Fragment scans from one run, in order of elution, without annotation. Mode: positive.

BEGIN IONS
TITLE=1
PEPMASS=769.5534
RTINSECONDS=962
769.5560 78
767.1456 15
581.4102 18
511.2744 13
510.2746 32
469.2758 18
451.2636 15
398.1454 52
381.1570 12
380.1296 15
353.1522 12
340.1484 20
339.1417 100
338.1215 79
337.1251 11
325.0954 10
321.1378 10
313.2771 11
END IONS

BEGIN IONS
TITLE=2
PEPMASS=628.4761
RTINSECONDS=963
537.3755 16
481.3134 10
425.2511 15
410.3831 13
409.3816 27
407.2400 17
369.1902 10
315.1409 13
313.1273 17
297.1318 10
296.1182 14
295.1162 69
241.0694 32
240.0558 9
239.0538 100
221.0428 18
177.1628 15
149.0587 15
END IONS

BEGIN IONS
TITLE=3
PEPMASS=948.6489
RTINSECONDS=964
948.6537 100
784.7027 17
766.6909 13
764.4458 29
763.4449 56
708.3831 22
707.3789 57
653.4412 13
652.3214 18
651.3159 53
597.3801 16
595.2535 24
542.3212 23
541.3168 74
486.2589 12
485.2531 42
429.1894 25
219.1719 17
END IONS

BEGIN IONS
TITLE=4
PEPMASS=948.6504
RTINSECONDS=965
948.6549 100
819.5018 8
764.4465 22
763.4412 49
708.3835 21
707.3793 56
653.4428 9
652.3228 14
651.3165 39
598.3868 6
597.3807 14
595.2542 22
542.3198 21
541.3176 65
486.2551 12
485.2534 40
429.1902 21
219.1743 10
END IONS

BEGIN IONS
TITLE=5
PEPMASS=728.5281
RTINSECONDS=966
666.5275 8
651.4845 13
595.4210 10
540.3591 8
539.3570 27
465.2833 14
410.2208 7
409.2215 27
367.2121 7
354.1612 20
353.1588 100
335.1478 7
298.0991 9
297.0960 57
279.0854 39
261.0760 6
255.0843 7
237.0753 8
END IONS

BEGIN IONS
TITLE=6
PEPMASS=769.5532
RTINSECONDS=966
769.5625 16
624.4257 6
623.4143 21
581.4061 7
511.2856 18
493.2770 8
437.2152 6
399.1628 10
382.1580 14
381.1539 100
340.1427 5
339.1426 23
338.1210 4
326.0940 5
325.0912 60
307.0802 40
279.0822 7
263.0930 10
END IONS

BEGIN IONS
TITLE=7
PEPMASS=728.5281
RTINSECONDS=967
666.5294 10
651.4837 14
595.4195 12
540.3629 8
539.3569 28
465.2831 18
410.2230 7
409.2215 29
354.1614 20
353.1590 100
336.1457 9
298.0996 9
297.0963 53
280.0874 7
279.0854 46
261.0748 7
239.0897 8
237.0737 7
END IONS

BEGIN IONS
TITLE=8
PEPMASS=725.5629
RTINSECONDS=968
666.5273 13
651.4828 15
595.4183 11
539.3552 24
522.3406 12
466.2810 25
465.2831 23
410.2148 16
409.2209 28
393.2068 13
392.2058 63
353.1581 100
337.1441 12
336.1432 65
297.0966 56
290.1366 10
279.0860 43
246.1472 8
END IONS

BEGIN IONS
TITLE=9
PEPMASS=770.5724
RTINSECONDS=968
624.4199 5
623.4138 16
581.4001 5
511.2924 18
493.2802 6
437.2144 10
399.1642 11
382.1560 17
381.1535 90
339.1429 18
326.0937 15
325.0901 100
308.0832 10
307.0810 57
279.0858 12
263.0905 12
261.0713 6
235.0928 4
END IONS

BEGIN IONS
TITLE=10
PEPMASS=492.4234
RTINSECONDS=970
477.3992 12
476.4010 41
476.2950 4
475.3990 100
475.3042 4
474.4208 4
457.3860 6
450.3807 4
449.3738 10
430.4170 2
239.1192 3
223.1194 5
193.1595 7
175.1468 6
171.0116 2
END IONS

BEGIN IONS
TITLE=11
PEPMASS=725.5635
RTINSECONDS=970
651.4818 20
595.4192 14
539.3573 34
522.3386 14
466.2785 29
465.2850 28
410.2161 19
409.2224 45
393.2091 15
392.2061 66
390.1895 10
353.1586 100
337.1444 14
336.1437 78
335.1491 8
297.0965 67
290.1352 12
279.0842 52
END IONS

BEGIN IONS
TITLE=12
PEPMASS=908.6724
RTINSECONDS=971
908.6779 100
833.6039 2
832.5921 4
720.4721 4
661.4472 2
660.4409 6
605.3846 2
604.3821 4
550.3361 3
549.3242 5
548.3221 14
492.2620 3
475.2502 2
474.2465 9
438.2123 3
419.1853 2
418.1872 10
378.1901 4
END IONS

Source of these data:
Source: Euphorbia fiherenensis
MS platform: Maxis II q-TOF
Preparation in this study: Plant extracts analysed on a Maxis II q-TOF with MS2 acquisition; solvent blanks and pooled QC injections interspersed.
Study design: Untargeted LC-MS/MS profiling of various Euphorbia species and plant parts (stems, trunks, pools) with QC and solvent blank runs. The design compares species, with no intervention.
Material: trunk
Data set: Various plant parts
